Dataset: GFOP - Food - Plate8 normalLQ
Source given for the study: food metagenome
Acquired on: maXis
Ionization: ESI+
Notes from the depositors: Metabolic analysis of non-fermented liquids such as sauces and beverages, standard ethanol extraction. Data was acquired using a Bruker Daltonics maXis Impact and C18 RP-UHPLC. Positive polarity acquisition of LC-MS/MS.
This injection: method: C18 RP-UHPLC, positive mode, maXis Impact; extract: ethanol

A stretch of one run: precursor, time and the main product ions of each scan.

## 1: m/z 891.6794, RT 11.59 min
133.088  1; 241.226  1; 253.226  1; 265.261  1; 269.256  3; 270.259  1; 281.255  5; 282.258  2; 283.269  1; 297.290  1; 307.274  3; 308.278  2; 309.289  16; 310.291  3; 481.270  1; 854.081  3; 854.586  2; 855.099  1; 862.579  1; 863.086  1; 863.595  1; 887.727  1; 888.647  1; 888.742  1; 889.592  2; 889.663  1; 890.095  2; 891.680  100

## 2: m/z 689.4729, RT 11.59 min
218.163  2; 265.268  2; 307.272  7; 308.275  1; 309.290  13; 310.294  2; 667.489  1; 686.474  3; 687.399  2; 687.483  5; 689.474  100

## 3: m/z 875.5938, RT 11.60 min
247.250  1; 265.259  1; 283.274  1; 305.165  1; 307.279  1; 309.288  27; 310.293  5; 311.290  1; 353.311  1; 437.241  1; 481.273  1; 525.307  1; 525.399  1; 797.050  1; 797.187  1; 810.060  1; 826.206  1; 831.570  1; 840.573  1; 841.073  1; 841.579  1; 871.666  6; 872.592  1; 872.668  5; 873.109  1; 873.620  2; 873.670  2; 875.596  100

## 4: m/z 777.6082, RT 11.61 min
253.224  1; 309.286  1; 310.293  1; 774.534  1; 775.212  1; 775.533  1; 777.609  100

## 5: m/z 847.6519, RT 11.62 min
269.256  1; 281.255  3; 282.259  1; 307.272  1; 308.276  1; 309.287  3; 310.295  1; 845.640  1; 847.652  100

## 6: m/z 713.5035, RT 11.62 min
81.073  1; 109.105  1; 218.160  1; 307.272  9; 308.277  2; 309.289  15; 310.291  4; 311.296  1; 349.195  1; 351.305  1; 393.217  1; 394.223  1; 430.328  1; 645.564  3; 646.567  1; 678.476  1; 678.980  1; 695.474  1; 696.482  1; 709.574  1; 710.519  1; 710.572  1; 711.018  1; 711.487  11; 711.875  1; 711.988  8; 713.502  100

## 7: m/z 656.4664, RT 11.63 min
281.255  5; 282.259  1; 309.290  8; 310.294  6; 496.343  1; 505.352  1; 563.399  1; 638.478  1; 639.469  1; 653.393  1; 653.456  3; 653.520  1; 654.451  2; 654.521  2; 656.465  100

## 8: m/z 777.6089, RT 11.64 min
255.240  1; 269.258  1; 309.289  1; 774.538  1; 775.042  1; 775.210  1; 775.541  1; 777.609  100

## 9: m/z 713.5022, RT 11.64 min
123.120  1; 218.155  2; 281.255  1; 292.179  1; 307.273  12; 308.280  3; 309.290  15; 310.290  4; 311.293  1; 319.230  1; 430.330  3; 577.537  2; 645.559  5; 646.556  2; 667.807  1; 695.474  3; 696.485  1; 710.473  2; 710.570  1; 711.014  2; 711.483  12; 711.583  1; 711.988  13; 713.503  100

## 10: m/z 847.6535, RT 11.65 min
241.222  1; 253.222  1; 265.262  1; 269.256  3; 281.255  4; 282.258  1; 283.267  1; 297.288  1; 307.276  1; 308.275  1; 309.289  10; 310.292  2; 810.040  1; 810.548  1; 811.051  1; 818.555  1; 826.540  1; 844.086  1; 844.606  1; 844.864  1; 845.565  2; 845.631  1; 846.071  1; 847.652  100

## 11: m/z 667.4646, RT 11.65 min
109.106  1; 117.097  2; 177.118  2; 281.258  2; 283.272  2; 307.272  3; 309.288  4; 310.291  1; 351.238  3; 389.266  3; 408.776  1; 409.280  1; 409.781  3; 438.802  2; 467.323  2; 487.339  1; 505.350  2; 525.362  3; 563.409  1; 621.439  1; 622.440  1; 634.455  2; 664.231  2; 664.486  2; 665.459  2; 665.543  2; 667.471  100

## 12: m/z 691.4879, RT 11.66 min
81.073  1; 95.087  1; 265.259  1; 307.273  9; 308.275  2; 309.288  11; 310.292  3; 349.195  1; 437.252  1; 656.468  1; 667.478  1; 667.813  1; 668.140  1; 689.474  10; 689.820  1; 689.975  6; 691.489  100

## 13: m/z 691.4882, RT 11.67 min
95.088  1; 109.104  2; 123.120  1; 265.260  1; 269.257  1; 307.272  7; 308.276  2; 309.289  13; 310.294  3; 311.297  1; 349.192  1; 393.223  1; 437.241  1; 656.478  1; 667.469  1; 667.803  1; 668.132  1; 668.477  1; 688.483  2; 688.686  1; 689.474  9; 689.974  6; 691.488  100

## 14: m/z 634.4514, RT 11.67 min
281.256  4; 283.278  2; 309.286  4; 631.456  7; 632.453  4; 634.453  100

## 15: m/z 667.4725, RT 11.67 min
157.108  2; 233.181  2; 281.257  2; 307.270  5; 309.288  10; 310.291  2; 311.295  2; 342.233  2; 351.237  2; 371.253  2; 380.254  2; 389.260  2; 409.287  2; 438.301  3; 447.305  3; 467.315  2; 487.340  2; 496.357  2; 496.849  2; 505.363  2; 525.363  3; 563.394  2; 621.433  2; 664.542  5; 665.460  2; 665.537  3; 667.470  100

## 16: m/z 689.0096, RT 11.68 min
177.123  13; 255.235  11; 263.245  12; 307.275  53; 308.278  19; 309.290  100; 310.292  23; 667.472  33; 667.795  30; 668.142  17; 685.480  10; 685.723  9; 686.482  21; 686.801  9; 686.995  9; 687.485  21

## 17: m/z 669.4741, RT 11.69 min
263.240  1; 281.252  1; 307.274  4; 308.272  1; 309.287  11; 310.292  3; 351.237  1; 389.262  1; 409.280  2; 505.342  1; 563.391  1; 666.610  1; 666.791  6; 667.122  5; 667.471  62; 667.601  1; 667.807  58; 667.958  2; 669.475  100

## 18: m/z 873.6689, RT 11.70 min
269.257  3; 307.272  6; 308.276  2; 309.286  3; 787.532  1; 810.055  1; 871.609  1; 871.653  1; 873.668  100

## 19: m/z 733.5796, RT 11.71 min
184.079  4; 309.290  2; 669.482  1; 669.984  1; 670.460  1; 730.012  1; 730.271  1; 730.526  2; 730.848  4; 731.010  1; 731.190  3; 731.517  5; 731.860  3; 732.005  1; 733.580  100

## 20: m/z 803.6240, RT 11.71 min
253.226  3; 269.256  2; 270.260  1; 281.257  5; 282.263  1; 283.267  1; 297.290  2; 307.279  1; 308.280  1; 309.287  6; 310.294  1; 409.288  1; 766.027  1; 782.844  1; 791.339  1; 800.058  1; 800.555  2; 800.760  1; 801.534  1; 801.588  1; 802.072  1; 803.625  100

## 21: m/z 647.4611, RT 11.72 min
307.275  4; 308.276  1; 309.287  7; 310.288  2; 558.391  1; 645.444  5; 645.950  2; 647.461  100

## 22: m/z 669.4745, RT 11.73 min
283.272  2; 307.270  3; 309.289  6; 467.318  1; 525.367  1; 621.447  1; 666.787  5; 667.057  1; 667.125  6; 667.472  85; 667.591  1; 667.682  1; 667.808  100; 667.969  2; 669.472  51

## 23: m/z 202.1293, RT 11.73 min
145.094  16; 146.099  7; 159.075  4; 173.090  4; 174.097  100; 175.099  9; 202.128  18

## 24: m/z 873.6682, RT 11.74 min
267.242  1; 269.257  2; 281.256  3; 295.273  2; 296.275  1; 305.260  1; 307.275  2; 308.273  2; 309.285  3; 310.293  1; 788.547  1; 811.867  1; 869.670  1; 870.578  1; 871.649  1; 873.669  100

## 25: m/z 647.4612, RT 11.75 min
264.275  1; 307.274  2; 309.285  8; 644.979  1; 645.443  3; 645.475  3; 647.461  100

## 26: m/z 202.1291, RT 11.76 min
131.078  4; 145.093  18; 146.099  12; 173.085  5; 174.096  100; 175.100  11; 202.130  24

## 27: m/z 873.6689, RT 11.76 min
267.241  2; 269.254  1; 281.256  5; 282.262  1; 295.272  5; 296.278  1; 305.259  1; 307.273  3; 308.275  2; 309.290  3; 310.289  2; 789.040  1; 871.607  1; 873.668  100

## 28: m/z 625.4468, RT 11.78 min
274.944  1; 309.287  1; 331.965  2; 351.974  1; 393.984  2; 395.977  1; 413.989  1; 415.987  2; 456.007  2; 457.993  1; 476.009  2; 478.005  5; 540.021  13; 541.030  2; 558.035  6; 622.048  100; 622.966  2; 623.048  26; 623.423  1; 625.448  30

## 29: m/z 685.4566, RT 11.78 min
609.414  1; 667.470  2; 667.787  1; 669.488  1; 682.212  1; 682.459  1; 682.717  1; 683.451  2; 683.552  1; 685.455  100

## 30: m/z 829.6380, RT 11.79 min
166.101  1; 269.260  2; 270.261  1; 281.251  1; 295.273  1; 307.271  3; 309.287  4; 310.292  1; 612.426  1; 812.199  1; 826.219  1; 826.535  2; 826.588  1; 826.795  1; 826.883  2; 827.191  1; 827.562  1; 827.627  2; 829.642  100

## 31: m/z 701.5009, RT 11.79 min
184.079  4; 202.130  3; 309.288  3; 698.465  2; 699.486  25; 701.502  100

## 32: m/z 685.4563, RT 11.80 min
609.418  1; 685.456  100

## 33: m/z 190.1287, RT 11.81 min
107.053  7; 117.063  4; 120.086  9; 122.063  7; 130.071  6; 132.086  3; 133.057  10; 134.065  13; 144.061  3; 144.085  8; 145.094  100; 146.067  12; 146.094  9; 147.070  7; 148.081  26; 148.115  4; 160.080  36; 161.087  8; 162.106  3; 173.091  12; 174.097  29; 175.105  7; 190.128  28

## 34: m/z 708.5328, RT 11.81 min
184.080  13; 281.257  3; 439.213  9; 440.221  4; 495.207  2; 495.283  56; 496.284  18; 497.281  5; 551.345  88; 552.347  32; 553.349  7; 554.354  1; 607.274  1; 607.409  100; 608.411  42; 609.418  7; 663.373  2; 663.474  85; 664.476  35; 665.471  11; 666.486  2; 705.489  2; 706.300  2; 706.490  4; 706.561  2

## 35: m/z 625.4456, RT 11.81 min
264.275  2; 289.950  1; 331.958  1; 351.975  1; 393.984  3; 413.985  2; 415.981  2; 455.996  2; 476.008  3; 478.002  4; 479.006  1; 540.019  14; 541.030  2; 558.032  5; 621.965  3; 622.047  100; 623.050  27; 625.447  5

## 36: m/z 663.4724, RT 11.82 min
186.130  4; 380.258  3; 383.155  8; 384.162  3; 389.261  3; 409.281  4; 437.301  3; 438.788  3; 439.217  35; 440.217  9; 441.220  4; 447.303  3; 466.313  4; 495.282  100; 496.290  32; 496.346  8; 496.841  4; 497.280  4; 551.344  93; 552.290  3; 552.347  33; 553.354  9; 607.409  55; 608.411  32; 609.411  7; 660.493  5; 661.479  7; 663.474  31

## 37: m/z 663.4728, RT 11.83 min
363.186  5; 383.146  6; 438.304  6; 438.800  7; 439.219  40; 440.222  7; 495.281  100; 496.287  30; 551.346  62; 552.352  27; 607.410  42; 608.410  18; 609.425  6; 621.431  5; 660.205  7; 660.460  10; 660.696  5; 661.451  9; 663.467  23

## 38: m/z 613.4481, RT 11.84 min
592.624  2; 611.317  1; 611.433  19; 613.447  100

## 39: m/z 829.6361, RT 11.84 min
117.092  1; 165.121  1; 267.241  1; 269.254  2; 281.253  3; 295.275  3; 306.258  1; 307.271  3; 309.289  5; 310.292  1; 744.027  1; 745.536  1; 795.556  1; 800.532  1; 811.522  1; 811.861  1; 826.196  1; 826.569  1; 826.877  1; 827.029  1; 827.069  1; 827.188  1; 827.541  1; 829.640  100

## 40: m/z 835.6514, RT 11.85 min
133.089  1; 233.183  1; 309.279  1; 310.290  1; 447.314  2; 800.549  2; 801.029  2; 831.643  5; 832.076  2; 832.563  2; 832.650  5; 833.582  20; 834.075  2; 835.651  100

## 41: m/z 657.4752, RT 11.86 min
309.289  2; 655.459  29; 657.475  100

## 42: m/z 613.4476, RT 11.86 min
610.534  4; 611.430  21; 613.446  100

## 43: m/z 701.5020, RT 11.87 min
184.080  6; 309.293  2; 698.510  2; 699.016  2; 699.359  2; 699.403  2; 699.486  24; 699.996  2; 701.500  100

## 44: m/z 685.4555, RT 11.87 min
255.235  12; 682.221  31; 682.479  24; 683.464  14; 685.461  100

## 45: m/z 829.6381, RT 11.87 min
117.096  2; 267.246  3; 307.268  2; 309.288  7; 310.290  2; 766.026  2; 800.539  8; 801.056  5; 801.544  2; 826.195  5; 826.566  2; 826.882  3; 827.027  2; 827.546  2; 828.058  2; 829.640  100

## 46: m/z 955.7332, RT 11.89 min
255.240  4; 256.242  2; 257.246  1; 309.289  3; 310.293  2; 311.294  1; 951.780  1; 952.781  1; 955.733  100

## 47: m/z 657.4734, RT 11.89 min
655.457  25; 657.473  100

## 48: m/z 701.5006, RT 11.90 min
184.079  4; 309.288  2; 311.294  2; 698.464  3; 699.488  25; 699.989  2; 701.501  100

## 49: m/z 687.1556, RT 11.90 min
380.263  4; 409.281  3; 447.314  3; 467.308  3; 467.824  3; 505.359  3; 563.390  5; 564.394  3; 622.432  4; 679.477  4; 685.452  8; 685.497  10; 687.152  100

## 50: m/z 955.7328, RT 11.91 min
255.239  5; 256.244  2; 257.244  1; 281.264  1; 283.269  1; 309.291  4; 310.291  3; 951.778  1; 952.772  1; 955.732  100

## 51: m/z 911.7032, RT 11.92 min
255.241  4; 256.244  2; 257.243  1; 309.289  3; 310.292  3; 311.300  1; 907.736  1; 908.754  1; 909.720  1; 911.705  100
